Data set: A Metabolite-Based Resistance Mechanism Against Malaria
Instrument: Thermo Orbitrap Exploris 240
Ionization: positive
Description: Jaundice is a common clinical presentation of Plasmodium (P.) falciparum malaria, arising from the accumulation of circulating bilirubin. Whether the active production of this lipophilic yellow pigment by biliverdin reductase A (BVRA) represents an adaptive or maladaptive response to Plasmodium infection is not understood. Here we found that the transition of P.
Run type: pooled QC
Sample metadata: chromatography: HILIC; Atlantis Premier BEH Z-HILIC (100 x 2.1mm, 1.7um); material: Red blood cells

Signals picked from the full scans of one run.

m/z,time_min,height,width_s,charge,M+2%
893.877,14.50,1.3e5,14,-,-
688.593,14.50,1.3e5,13,-,-
802.262,14.50,9.8e4,13,-,-
892.530,14.50,7.5e4,9,-,-
843.387,14.52,3.5e5,4,3,-
842.499,14.52,3.1e5,4,-,-
798.210,14.52,2.1e5,19,-,-
893.529,14.52,1.7e5,14,-,-
885.578,14.52,1.7e5,6,-,-
894.585,14.52,1.5e5,8,-,-
799.736,14.52,1.4e5,12,-,-
887.879,14.52,1.3e5,27,-,-
893.995,14.52,1.3e5,35,-,-
797.842,14.52,1.2e5,18,-,-
796.580,14.52,1.1e5,6,-,-
798.684,14.52,1.1e5,13,-,-
843.109,14.52,1.0e5,30,-,-
888.939,14.52,9.7e4,22,-,-
837.499,14.52,9.5e4,8,-,-
805.421,14.52,9.4e4,7,-,-
844.775,14.52,8.9e4,6,-,-
98.968,14.52,7.0e4,23,-,-
889.763,14.54,2.8e5,12,-,-
891.469,14.54,1.8e5,18,-,-
885.407,14.54,1.4e5,19,-,-
839.721,14.54,1.3e5,18,-,-
850.559,14.54,8.5e4,6,-,-
840.834,14.55,2.2e5,12,-,-
839.166,14.55,1.9e5,9,-,-
797.790,14.55,1.9e5,9,-,-
840.666,14.55,1.9e5,6,-,-
896.292,14.55,1.5e5,8,-,-
858.224,14.55,1.2e5,22,-,-
795.577,14.55,1.2e5,9,-,-
889.526,14.55,1.2e5,12,-,-
754.899,14.55,1.2e5,10,-,-
857.669,14.55,1.1e5,15,-,-
758.050,14.55,1.1e5,10,-,-
857.768,14.55,1.0e5,9,-,-
887.227,14.55,8.5e4,6,-,-
896.526,14.57,1.8e5,14,-,-
756.402,14.57,1.7e5,7,-,-
794.261,14.57,1.7e5,11,-,-
896.703,14.57,1.4e5,18,-,-
799.840,14.57,1.2e5,15,-,-
891.703,14.58,3.6e5,8,-,-
756.450,14.58,1.6e5,6,-,-
885.686,14.58,1.6e5,13,-,-
846.552,14.58,1.5e5,18,-,-
896.350,14.58,1.5e5,18,-,-
798.053,14.58,1.4e5,5,-,-
858.338,14.58,1.0e5,7,-,-
886.584,14.58,8.4e4,10,-,-
888.820,14.58,8.3e4,14,-,-
886.703,14.58,7.3e4,12,-,-
889.822,14.60,2.6e5,15,-,-
798.368,14.60,2.0e5,9,-,-
794.683,14.60,1.7e5,30,-,-
800.155,14.60,1.4e5,32,-,-
888.880,14.60,1.3e5,22,-,-
837.107,14.60,1.1e5,16,-,-
835.719,14.60,9.9e4,8,-,-
759.651,14.60,8.2e4,6,-,-
795.735,14.60,8.2e4,10,-,-
896.643,14.61,2.4e5,4,-,-
892.234,14.61,2.3e5,5,-,-
857.167,14.61,2.2e5,6,1,-
756.549,14.61,1.9e5,30,-,-
794.893,14.61,1.8e5,10,-,-
723.145,14.61,1.7e5,9,-,-
843.055,14.61,1.5e5,26,-,-
805.634,14.61,1.4e5,7,-,-
800.207,14.61,1.4e5,12,-,-
779.518,14.61,1.2e5,6,-,-
891.586,14.61,1.2e5,6,1,-
892.646,14.61,8.8e4,7,-,-
894.640,14.61,7.2e4,12,-,-
838.330,14.63,1.7e5,9,3,-
836.275,14.63,1.0e5,21,-,-
882.352,14.63,8.9e4,6,-,-
847.943,14.63,8.7e4,7,-,-
287.080,14.63,8.0e4,303,-,-
797.634,14.64,1.6e5,6,-,-
758.499,14.64,1.5e5,6,-,-
892.410,14.64,1.4e5,18,-,-
756.349,14.64,1.1e5,10,-,-
797.684,14.64,1.1e5,6,-,-
885.853,14.64,1.1e5,7,-,-
794.368,14.64,1.0e5,10,-,-
894.467,14.64,1.0e5,9,-,-
758.450,14.64,9.5e4,10,-,-
838.385,14.64,9.3e4,7,-,-
805.475,14.64,8.9e4,13,-,-
887.525,14.64,8.5e4,14,-,-
799.474,14.66,3.8e5,16,1,-
850.225,14.66,2.6e5,15,-,-
798.474,14.66,1.9e5,8,-,-
805.582,14.66,1.6e5,19,-,-
846.608,14.66,1.5e5,6,2,-
846.718,14.66,1.5e5,9,-,-
688.502,14.66,1.3e5,9,-,-
888.410,14.66,1.3e5,18,-,-
234.181,14.66,1.1e5,5,-,-
837.220,14.66,1.0e5,15,-,-
836.329,14.66,1.0e5,9,2,-
836.441,14.66,8.0e4,14,-,-
721.526,14.67,1.6e5,15,-,-
891.410,14.67,1.6e5,15,-,-
844.164,14.67,1.5e5,30,-,-
794.102,14.67,1.4e5,22,-,-
850.112,14.67,1.4e5,10,-,-
793.946,14.67,1.3e5,14,-,-
795.314,14.67,1.1e5,5,-,-
794.578,14.67,1.1e5,15,-,-
888.762,14.67,1.1e5,9,-,-
842.443,14.69,2.7e5,10,-,-
723.192,14.69,2.1e5,16,-,-
721.048,14.69,1.9e5,6,-,-
757.652,14.69,1.8e5,29,-,-
799.944,14.69,1.8e5,11,-,-
800.261,14.69,1.5e5,13,-,-
893.587,14.69,1.1e5,41,-,-
757.702,14.69,1.1e5,12,2,-
838.608,14.69,1.0e5,27,-,-
836.220,14.69,1.0e5,8,-,-
688.547,14.69,9.6e4,10,-,-
846.165,14.69,7.8e4,6,-,-
796.315,14.71,2.5e5,14,-,-
887.938,14.71,1.2e5,7,-,-
885.798,14.71,1.2e5,8,-,-
892.761,14.71,9.0e4,11,-,-
795.420,14.71,8.5e4,6,-,-
836.997,14.71,7.7e4,7,-,-
760.000,14.71,7.3e4,10,-,-
888.291,14.72,2.5e5,21,-,-
844.888,14.72,1.8e5,4,-,-
798.945,14.72,1.5e5,30,-,-
797.894,14.72,1.4e5,13,-,-
758.750,14.72,1.3e5,9,-,-
885.577,14.72,1.1e5,8,-,-
61.039,14.72,8.0e4,96,-,-
794.048,14.74,1.2e5,6,-,-
758.101,14.74,1.1e5,17,-,-
839.554,14.75,1.5e5,24,-,-
844.775,14.75,1.4e5,18,-,-
798.579,14.75,1.1e5,13,-,-
896.408,14.77,2.2e5,9,-,-
842.943,14.77,1.8e5,15,-,-
888.466,14.77,9.6e4,6,-,-
839.277,14.77,8.0e4,4,-,-
887.292,14.78,2.0e5,7,-,-
890.292,14.78,2.0e5,6,-,-
839.331,14.78,1.5e5,10,-,-
838.443,14.78,1.3e5,19,-,-
894.582,14.78,1.1e5,12,-,-
895.466,14.78,8.1e4,11,-,-
427.094,14.80,6.1e5,6,-,-
799.475,14.80,5.2e5,5,-,-
431.101,14.80,4.0e5,6,-,-
893.353,14.80,3.5e5,7,-,-
842.389,14.80,3.3e5,7,-,-
888.232,14.80,2.8e5,9,-,-
805.688,14.80,2.0e5,8,-,-
794.155,14.80,1.3e5,7,-,-
779.427,14.80,1.2e5,5,-,-
813.266,14.80,1.2e5,11,-,-
449.076,14.80,1.2e5,5,-,-
839.168,14.80,9.7e4,11,3,-
798.999,14.81,2.0e5,6,-,-
723.239,14.81,2.0e5,17,-,-
797.842,14.81,1.7e5,21,-,-
800.418,14.81,1.3e5,18,-,-
842.999,14.81,1.3e5,26,-,-
893.644,14.81,1.3e5,6,-,-
839.887,14.81,1.2e5,12,-,-
795.105,14.81,1.1e5,19,-,-
892.470,14.81,9.6e4,12,-,-
802.523,14.81,8.4e4,8,-,-
613.158,14.83,7.1e4,12,-,-
840.054,14.84,1.1e5,21,-,-
795.630,14.84,1.1e5,14,-,-
848.218,14.84,7.1e4,8,-,-
840.889,14.86,2.0e5,25,-,-
756.349,14.86,1.5e5,22,-,-
892.761,14.86,1.3e5,11,-,-
755.099,14.86,1.1e5,11,-,-
754.399,14.86,1.1e5,7,-,-
802.157,14.86,9.5e4,7,-,-
845.718,14.86,8.5e4,6,-,-
799.581,14.87,3.3e5,6,-,-
888.352,14.87,2.5e5,7,1,-
794.051,14.87,1.9e5,4,-,-
754.449,14.87,1.5e5,11,2,-
887.232,14.87,1.5e5,17,-,-
850.056,14.87,1.3e5,10,-,-
890.235,14.87,1.3e5,6,-,-
758.451,14.87,1.3e5,8,-,-
837.053,14.87,1.1e5,7,-,-
805.635,14.87,1.1e5,18,-,-
721.000,14.87,9.7e4,12,-,-
858.281,14.87,8.2e4,9,-,-
839.999,14.87,8.2e4,7,-,-
841.834,14.89,3.7e5,11,-,-
757.651,14.89,2.3e5,16,-,-
850.504,14.89,2.2e5,6,-,-
857.668,14.89,1.8e5,7,-,-
846.497,14.89,1.8e5,19,-,-
797.632,14.89,1.8e5,23,-,-
845.663,14.89,1.4e5,12,-,-
885.743,14.89,1.3e5,23,-,-
858.393,14.89,1.3e5,6,-,-
757.751,14.89,1.1e5,18,-,-
892.820,14.90,1.9e5,33,-,-
846.719,14.90,1.6e5,7,-,-
838.609,14.90,1.5e5,12,2,-
756.601,14.90,1.3e5,7,-,-
757.701,14.90,1.3e5,17,-,-
893.759,14.90,1.1e5,11,-,-
805.583,14.90,1.1e5,8,-,-
885.854,14.90,9.9e4,12,-,-
837.498,14.90,9.7e4,15,-,-
837.721,14.90,9.7e4,8,-,-
896.819,14.90,8.9e4,11,-,-
793.365,14.90,8.3e4,12,-,-
892.233,14.94,2.4e5,5,-,-
800.050,14.94,1.9e5,9,-,-
844.831,14.94,1.6e5,18,-,-
795.052,14.94,1.6e5,10,-,-
796.000,14.94,1.5e5,10,-,-
796.526,14.94,1.4e5,32,-,-
842.000,14.94,1.4e5,40,-,-
839.833,14.94,1.4e5,5,-,-
144.957,14.94,7.1e4,9,-,-
796.737,14.95,3.4e5,4,-,-
799.890,14.95,2.2e5,4,-,-
896.290,14.95,2.0e5,32,-,-
896.468,14.95,1.9e5,16,-,-
838.273,14.95,1.6e5,29,-,-
847.109,14.95,1.6e5,8,-,-
888.410,14.95,1.5e5,12,-,-
802.314,14.95,1.2e5,5,-,-
846.996,14.95,1.2e5,13,-,-
843.054,14.95,9.7e4,6,-,-
843.945,14.97,2.8e5,6,-,-
891.353,14.97,2.2e5,18,-,-
756.499,14.97,1.9e5,25,-,-
793.260,14.97,1.4e5,6,-,-
858.337,14.97,1.4e5,17,-,-
849.162,14.97,9.7e4,11,-,-
759.101,14.97,9.6e4,9,-,-
797.947,14.98,2.3e5,28,-,-
794.945,14.98,1.8e5,13,-,-
894.524,14.98,1.6e5,23,-,-
779.517,14.98,1.6e5,14,-,-
805.528,14.98,1.6e5,15,-,-
894.172,14.98,1.5e5,34,-,-
796.630,14.98,1.4e5,5,-,-
801.366,14.98,1.1e5,9,-,-
794.156,14.98,1.0e5,6,-,-
760.200,14.98,8.2e4,8,-,-
794.630,15.00,2.0e5,14,-,-
758.700,15.00,1.3e5,10,-,-
395.122,15.00,8.9e4,5,-,-
212.043,15.00,8.2e4,21,-,-
842.055,15.01,2.8e5,25,3,-
795.525,15.01,2.1e5,6,-,-
839.221,15.01,1.7e5,9,-,-
800.102,15.01,1.6e5,24,-,-
836.219,15.01,1.5e5,12,-,-
755.300,15.01,1.4e5,6,-,-
688.501,15.01,1.4e5,11,-,-
844.998,15.01,1.2e5,9,-,-
848.056,15.01,9.0e4,8,-,-
894.580,15.01,8.9e4,10,-,-
846.887,15.03,3.1e5,7,-,-
844.940,15.03,1.6e5,16,-,-
210.110,15.03,1.6e5,64,-,-
199.180,15.03,1.5e5,361,-,-
836.441,15.03,1.5e5,10,-,-
850.559,15.03,1.4e5,16,-,-
800.366,15.03,1.3e5,6,-,-
779.426,15.03,1.1e5,11,-,-
838.053,15.04,3.5e5,6,-,-
846.775,15.04,2.2e5,18,-,-
846.831,15.04,1.7e5,16,-,-
795.473,15.04,1.7e5,20,-,-
839.331,15.04,1.5e5,6,2,-
688.638,15.04,1.4e5,6,-,-
837.106,15.04,1.3e5,13,3,-
795.209,15.04,1.1e5,13,-,-
837.386,15.06,1.5e5,20,-,-
846.162,15.06,1.0e5,6,-,-
888.998,15.07,2.6e5,6,-,-
794.101,15.07,1.9e5,15,-,-
796.684,15.07,1.5e5,24,-,-
894.231,15.07,1.4e5,16,-,-
797.789,15.07,1.3e5,24,-,-
287.080,15.07,7.6e4,10,-,-
888.292,15.09,3.7e5,4,-,-
840.054,15.09,1.8e5,9,-,-
894.348,15.09,1.7e5,36,-,-
839.664,15.09,1.7e5,26,-,-
889.466,15.09,1.4e5,17,-,-
723.144,15.09,1.4e5,9,-,-
799.788,15.09,1.3e5,17,-,-
838.330,15.09,1.2e5,14,-,-
801.523,15.09,1.2e5,8,-,-
840.499,15.10,5.4e5,8,-,-
723.335,15.10,2.3e5,12,-,-
840.888,15.10,2.1e5,4,-,-
723.096,15.10,1.8e5,8,3,-
839.276,15.10,1.8e5,18,3,-
887.172,15.10,1.7e5,17,-,-
858.337,15.10,1.6e5,14,-,-
893.703,15.10,1.4e5,24,-,-
805.473,15.10,1.4e5,11,-,-
897.699,15.10,1.3e5,7,-,-
847.051,15.10,1.3e5,14,-,-
836.328,15.10,1.2e5,9,-,-
885.349,15.10,1.0e5,7,3,-
858.170,15.10,9.6e4,6,-,-
613.158,15.10,7.6e4,8,-,-
850.281,15.12,3.0e5,6,-,-
850.447,15.12,2.4e5,9,-,-
799.735,15.12,2.4e5,4,-,-
758.300,15.12,1.7e5,15,-,-
837.220,15.12,1.3e5,19,-,-
801.475,15.12,7.3e4,7,-,-
838.220,15.13,3.9e5,5,-,-
885.632,15.13,2.2e5,29,-,-
838.553,15.13,1.4e5,13,-,-
843.109,15.13,1.1e5,6,-,-
350.015,15.13,1.0e5,8,-,-
347.228,15.13,1.0e5,6,-,-
889.175,15.13,9.8e4,21,-,-
756.551,15.15,1.1e5,13,-,-
813.056,15.15,1.1e5,16,-,-
840.221,15.17,2.3e5,33,-,-
319.072,15.17,1.4e5,41,-,-
844.774,15.17,1.1e5,13,-,-
251.185,15.17,7.0e4,7,-,-
758.500,15.18,1.7e5,21,-,-
759.149,15.20,2.5e5,13,2,-
892.351,15.20,2.1e5,6,-,-
837.329,15.20,1.8e5,16,2,-
836.553,15.20,1.1e5,9,-,-
839.334,15.20,9.8e4,7,-,-
894.172,15.21,2.9e5,8,-,-
794.155,15.21,1.6e5,6,-,-
882.630,15.21,1.0e5,10,-,-
794.577,15.23,2.5e5,28,-,-
798.736,15.23,2.0e5,5,-,-
798.631,15.23,1.8e5,6,-,-
795.683,15.23,1.7e5,12,-,-
842.721,15.24,2.4e5,21,-,-
840.776,15.24,2.3e5,9,-,-
795.421,15.24,2.2e5,8,-,-
757.800,15.24,2.0e5,8,-,-
846.830,15.24,1.8e5,23,-,-
723.145,15.24,1.7e5,10,-,-
721.573,15.24,1.7e5,17,-,-
805.422,15.24,1.4e5,11,-,-
798.790,15.24,1.1e5,6,-,-
838.609,15.26,2.0e5,13,-,-
889.527,15.26,2.0e5,35,-,-
893.586,15.26,1.7e5,17,-,-
890.232,15.26,1.5e5,14,-,-
803.261,15.26,1.1e5,9,-,-
843.833,15.27,5.2e5,17,1,-
858.225,15.27,2.4e5,5,-,-
840.111,15.27,1.8e5,5,-,-
798.894,15.27,1.7e5,9,1,-
793.156,15.27,1.5e5,7,-,-
794.260,15.27,1.4e5,20,-,-
843.163,15.27,1.4e5,5,-,-
839.388,15.27,1.3e5,12,-,-
885.293,15.27,1.1e5,6,2,-
802.469,15.27,8.4e4,6,-,-
839.052,15.29,3.2e5,7,-,-
589.043,15.29,2.1e5,10,-,-
795.051,15.29,1.8e5,7,-,-
798.685,15.29,1.6e5,21,-,-
756.699,15.29,1.5e5,5,-,-
839.998,15.29,1.5e5,14,-,-
893.645,15.29,1.4e5,14,-,-
845.884,15.29,1.1e5,11,-,-
882.685,15.29,9.3e4,9,-,-
896.407,15.30,1.9e5,24,-,-
885.577,15.30,1.9e5,18,-,-
723.383,15.30,1.4e5,12,-,-
584.088,15.32,6.3e5,9,-,-
405.009,15.32,3.8e5,9,-,-
889.645,15.32,2.7e5,5,-,-
794.314,15.32,2.0e5,8,-,-
894.467,15.32,1.9e5,9,-,-
798.945,15.32,1.9e5,16,-,-
422.035,15.32,1.7e5,9,-,-
813.109,15.32,1.6e5,5,-,-
797.684,15.32,1.6e5,27,-,-
794.419,15.32,1.5e5,5,-,-
